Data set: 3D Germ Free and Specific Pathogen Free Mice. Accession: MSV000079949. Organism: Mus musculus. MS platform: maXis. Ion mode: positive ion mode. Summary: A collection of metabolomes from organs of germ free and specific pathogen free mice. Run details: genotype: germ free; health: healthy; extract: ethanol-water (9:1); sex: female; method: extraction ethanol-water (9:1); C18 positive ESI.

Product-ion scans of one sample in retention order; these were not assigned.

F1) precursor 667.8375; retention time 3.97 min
strong (>30%): 215.141 229.157 357.211 358.196 403.198 404.200
medium (5-30%): 132.105 147.078 185.128 218.146 226.120 256.148 343.194 442.266

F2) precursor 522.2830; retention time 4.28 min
strong (>30%): 183.119 213.121 215.106 229.120 229.155 230.164 263.139 314.172
medium (5-30%): 157.141 247.130 297.120 385.210 439.272 483.271

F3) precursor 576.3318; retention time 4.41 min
strong (>30%): 126.027 337.253 355.266 462.266 480.276
medium (5-30%): 147.121 175.153 300.128 309.258 319.239 338.250 356.264 463.265 481.279

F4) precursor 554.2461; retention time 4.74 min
strong (>30%): 554.245
medium (5-30%): 411.221 518.224 536.239 537.245
weak (<5%): 120.086 143.090 170.074 227.158 239.183 320.994 346.205 465.241 520.317

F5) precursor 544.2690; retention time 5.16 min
strong (>30%): 544.265
medium (5-30%): 86.107 101.026 111.126 147.124 185.174 285.182 395.308 443.313 444.302 460.725 488.271 506.271 542.244

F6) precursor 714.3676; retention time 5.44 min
strong (>30%): 136.082 207.115 235.109 398.174
medium (5-30%): 48.991 86.101 129.110 208.121 227.104 290.145 352.723 390.160 399.175 602.983

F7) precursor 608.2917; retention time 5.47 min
strong (>30%): 608.293
medium (5-30%): 177.082 271.064 293.187 298.191 358.199 359.125 408.850 431.201 507.149 520.844 528.005 535.467 578.934

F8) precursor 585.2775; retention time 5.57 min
strong (>30%): 585.275
medium (5-30%): 136.081 181.088 229.125 258.077 297.118 322.236 486.401 488.319 521.185 549.248 551.240 567.270 583.256

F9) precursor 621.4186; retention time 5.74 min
strong (>30%): 621.417
medium (5-30%): 101.114 117.027 129.108 143.121 144.124 210.108 224.065 261.962 269.189 360.328 403.837 404.852 456.243

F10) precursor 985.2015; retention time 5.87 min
strong (>30%): 215.141
medium (5-30%): 86.107 216.143 233.168 268.172 287.179 314.178 373.215 383.195 393.189 486.285 744.373 803.470 933.009

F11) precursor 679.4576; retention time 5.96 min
strong (>30%): 679.455
medium (5-30%): 116.091 119.094 199.122 242.150 245.094 280.172 314.820 339.195 407.110 449.698 513.101 546.052 675.859

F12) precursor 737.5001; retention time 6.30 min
strong (>30%): 737.500
medium (5-30%): 104.111 117.097 147.086 295.156 300.212 336.163 340.180 484.175 516.316 583.379 603.807 627.122 656.383

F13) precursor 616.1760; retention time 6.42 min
strong (>30%): 616.177
medium (5-30%): 203.051 241.148 281.985 299.159 337.111 337.266 457.233 472.330 499.140 503.519 557.162 558.163 614.211

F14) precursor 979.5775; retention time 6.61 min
strong (>30%): 337.273 361.273 478.294 502.293 503.295 520.338
medium (5-30%): 184.075 460.286 462.194 479.290 484.281 521.339 542.319 567.407

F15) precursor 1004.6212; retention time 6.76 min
strong (>30%): 184.077 496.338
medium (5-30%): 104.114 337.274 497.341 498.344 546.355 547.358 548.353 553.254
weak (<5%): 313.279 338.278 454.292 476.267

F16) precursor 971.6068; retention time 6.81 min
strong (>30%): 496.338 518.321
medium (5-30%): 104.111 184.075 439.858 459.250 478.327 497.341 519.322
weak (<5%): 146.984 278.225 335.754 408.185 520.332

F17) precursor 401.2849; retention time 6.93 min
strong (>30%): 296.290 401.287
medium (5-30%): 119.093 155.027 157.090 193.123 229.066 271.054 297.302 298.300 307.146 320.834 353.301 380.033

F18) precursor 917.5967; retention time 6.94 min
strong (>30%): 438.295 480.308
medium (5-30%): 339.289 340.292 439.298 462.295 463.299 481.310 482.315
weak (<5%): 198.052 216.065 266.291 308.294 419.256

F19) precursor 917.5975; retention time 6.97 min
strong (>30%): 339.287 438.295 480.305
medium (5-30%): 266.283 340.287 420.287 439.300 462.296 463.300 481.313 482.312 482.353
weak (<5%): 216.069 544.349

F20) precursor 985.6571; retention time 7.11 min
strong (>30%): 522.352
medium (5-30%): 104.115 105.118 175.069 184.077 504.340 508.364 518.316 519.324 522.283 523.358 524.358 526.506 595.347

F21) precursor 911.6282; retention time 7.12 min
strong (>30%): 911.620
medium (5-30%): 104.120 117.095 132.094 233.174 292.216 486.298 508.372 512.272 532.283 532.335 544.333 628.173 724.367

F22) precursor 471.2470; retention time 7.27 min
strong (>30%): 471.246
medium (5-30%): 113.007 113.102 123.123 134.988 161.140 209.026 254.205 337.274 338.281 339.294 377.264 378.268 439.230

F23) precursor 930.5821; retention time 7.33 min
strong (>30%): 341.302 342.307
medium (5-30%): 67.879 113.915 170.881 341.249 400.338 450.262 480.312 482.317 483.324 487.209 546.353 813.388

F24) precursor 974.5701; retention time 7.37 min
strong (>30%): 184.077 341.303 508.303 524.369 525.371 526.314 527.317
medium (5-30%): 185.074 260.050 342.308 421.268 422.278 509.309 526.371

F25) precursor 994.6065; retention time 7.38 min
strong (>30%): 546.349 547.353 548.294
medium (5-30%): 242.285 467.198 487.285 488.290 546.430 547.483 548.365 549.293 621.415 702.250 735.419

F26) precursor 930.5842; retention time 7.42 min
strong (>30%): 341.305 482.323
medium (5-30%): 216.060 341.359 342.305 343.329 421.269 464.313 465.313 478.270 482.045 482.419 483.326 537.395

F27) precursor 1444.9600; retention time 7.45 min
strong (>30%): 482.325 483.325 963.644
medium (5-30%): 341.304 464.316 480.379 524.371 525.376 526.365 546.345 964.642 965.651 966.668 1143.337

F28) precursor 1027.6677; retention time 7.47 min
strong (>30%): 546.352 547.351
medium (5-30%): 104.110 383.382 433.338 474.735 524.374 525.365 546.456 548.358 549.364 549.410 563.380 806.008

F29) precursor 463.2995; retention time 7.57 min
strong (>30%): 463.303
medium (5-30%): 67.063 109.108 119.098 150.047 165.062 183.038 201.054 221.122 292.302 294.311 311.171 350.212 461.199

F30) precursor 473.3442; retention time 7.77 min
strong (>30%): 473.343
medium (5-30%): 132.112 169.112 185.120 189.019 233.105 263.205 299.751 312.195 360.237 414.196 435.687 445.203 470.164

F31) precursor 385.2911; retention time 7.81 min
strong (>30%): 385.291
medium (5-30%): 145.056 195.140 324.328 325.326
weak (<5%): 175.857 204.183 215.256 230.058 281.968 283.275 289.102 337.166 383.330

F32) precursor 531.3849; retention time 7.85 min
strong (>30%): 531.385
medium (5-30%): 89.014 99.012 114.072 143.016 155.013 197.049 237.003 241.047 299.211 327.236 367.194 487.217 488.293

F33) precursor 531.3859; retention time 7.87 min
strong (>30%): 531.387
medium (5-30%): 89.012 142.938 233.189 254.199 281.082 284.132 342.307 351.213 353.034 356.681 365.197 417.667 470.245

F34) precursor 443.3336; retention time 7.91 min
strong (>30%): 443.333
medium (5-30%): 81.081 85.112 95.003 109.107 135.009 141.130 150.137 181.126 183.106 279.154 283.095 324.341 395.338

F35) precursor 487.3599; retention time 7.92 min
strong (>30%): 487.360
medium (5-30%): 116.997 164.863 168.962 171.985 172.060 194.089 207.950 301.126 356.193 371.147 423.517 437.299 479.225

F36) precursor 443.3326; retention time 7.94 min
strong (>30%): 443.334
medium (5-30%): 93.078 121.104 147.050 151.135 157.021 190.986 211.055 237.113 272.142 313.271 314.279 341.877 343.264

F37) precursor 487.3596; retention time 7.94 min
strong (>30%): 487.361
medium (5-30%): 142.957 179.059 215.076 256.117 305.151 313.263 330.875 344.230 376.165 416.307 435.178 467.234 485.236

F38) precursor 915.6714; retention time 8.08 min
strong (>30%): 537.392 538.398
medium (5-30%): 385.209 401.264 402.272 417.240 465.156 486.980 503.212 533.165 535.311 537.471 538.452 539.389

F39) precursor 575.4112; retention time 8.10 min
strong (>30%): 575.411
medium (5-30%): 119.094 156.041 189.993 209.141 213.118 233.117 255.201 290.134 343.181 357.225 389.309 459.245 509.263

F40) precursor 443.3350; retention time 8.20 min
strong (>30%): 136.082 443.334
medium (5-30%): 91.062 113.009 122.113 123.051 165.061 182.086 219.221 229.219 291.237 302.218 312.154 314.279

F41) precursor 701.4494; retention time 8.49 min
strong (>30%): 373.209
medium (5-30%): 184.075 369.199 371.162 371.250 373.261 373.298 374.213 698.434
weak (<5%): 258.134 363.219 375.170 388.246 699.438

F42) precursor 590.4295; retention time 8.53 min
strong (>30%): 233.175 590.426
medium (5-30%): 74.106 87.057 115.085 117.096 141.135 151.068 195.160 309.233 425.322 475.333 496.541 534.347

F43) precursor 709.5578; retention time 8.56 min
strong (>30%): 353.267 354.269 379.281
medium (5-30%): 166.089 309.923 349.211 350.215 350.273 351.245 355.272 379.368 380.286 381.284 403.249

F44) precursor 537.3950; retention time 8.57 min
strong (>30%): 537.395
medium (5-30%): 535.224 535.333
weak (<5%): 123.083 134.096 177.117 184.078 236.162 280.137 284.119 292.156 319.220 389.211 479.238

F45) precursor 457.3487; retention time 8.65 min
strong (>30%): 457.346
medium (5-30%): 83.099 111.125 149.096 169.031 200.127 203.162 224.967 302.157 362.954 366.686 371.732 437.252 439.281

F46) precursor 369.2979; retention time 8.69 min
strong (>30%): 324.329 325.336 369.298
medium (5-30%): 124.091 163.116 184.148 184.178 199.109 200.100 207.229 245.154 288.995 324.381 345.241

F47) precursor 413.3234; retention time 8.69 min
strong (>30%): 413.325
medium (5-30%): 102.062 123.089 126.061 132.110 139.123 153.060 154.050 155.075 172.063 195.067 214.181 218.174 352.179

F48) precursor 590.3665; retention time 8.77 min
strong (>30%): 590.364
medium (5-30%): 124.089 162.823 184.080 225.147 262.145 280.159 294.205 337.225 416.088 530.338 531.337 534.350 567.189

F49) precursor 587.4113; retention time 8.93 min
strong (>30%): 421.252 587.412
medium (5-30%): 83.058 103.962 216.141 257.222 261.168 281.154 281.228 335.194 432.308 468.295 470.315 585.398

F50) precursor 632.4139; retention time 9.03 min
strong (>30%): 632.414
medium (5-30%): 108.096 115.078 280.156 309.154 345.267 356.294 457.914 460.267 461.270 520.298 520.350 572.396 630.404

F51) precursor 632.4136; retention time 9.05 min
strong (>30%): 572.391 632.412
medium (5-30%): 140.187 237.977 244.135 311.163 348.137 351.101 460.269 518.266 520.293 562.158 629.408 630.398

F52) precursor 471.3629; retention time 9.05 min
strong (>30%): 471.365
medium (5-30%): 85.048 133.092 157.091 209.081 231.064 255.125 274.126 363.174 403.289 413.266 430.285 469.319 469.349

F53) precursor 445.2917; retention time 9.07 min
strong (>30%): 445.289
medium (5-30%): 57.081 96.083 151.151 157.048 215.067 225.125 261.190 298.259 333.169 334.721 389.232 399.100 443.012

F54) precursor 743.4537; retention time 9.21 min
strong (>30%): 383.222
medium (5-30%): 384.226 385.216
weak (<5%): 117.063 168.190 184.074 280.142 294.031 307.262 350.829 378.160 382.930 445.291 741.486

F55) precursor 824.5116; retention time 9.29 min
strong (>30%): 148.010 502.257 520.265 538.276 824.509
medium (5-30%): 99.894 381.298 468.833 485.257 503.256 504.276 521.265 699.496 806.524

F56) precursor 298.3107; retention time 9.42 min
strong (>30%): 298.307
medium (5-30%): 66.944 94.988 102.099 119.074 130.127 133.106 144.000 152.805 179.072 186.190 232.947 254.281 262.802

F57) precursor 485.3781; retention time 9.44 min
strong (>30%): 485.378
medium (5-30%): 87.107 97.070 123.083 137.144 165.164 166.095 168.038 172.087 173.123 243.240 339.290 436.725 483.331

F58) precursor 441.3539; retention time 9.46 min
strong (>30%): 441.354
medium (5-30%): 81.081 119.093 127.019 149.139 152.113 184.893 205.785 210.154 241.167 288.251 338.295 393.859 411.219

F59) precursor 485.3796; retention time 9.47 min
strong (>30%): 485.381
medium (5-30%): 86.103 93.079 109.113 126.078 217.100 266.264 290.290 324.272 325.273 334.405 341.318 345.233 483.359

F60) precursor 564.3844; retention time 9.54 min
strong (>30%): 258.138 370.255 392.235 482.381 504.367 505.373 564.383
medium (5-30%): 240.126 261.184 298.341 310.310 329.321 420.951 452.252
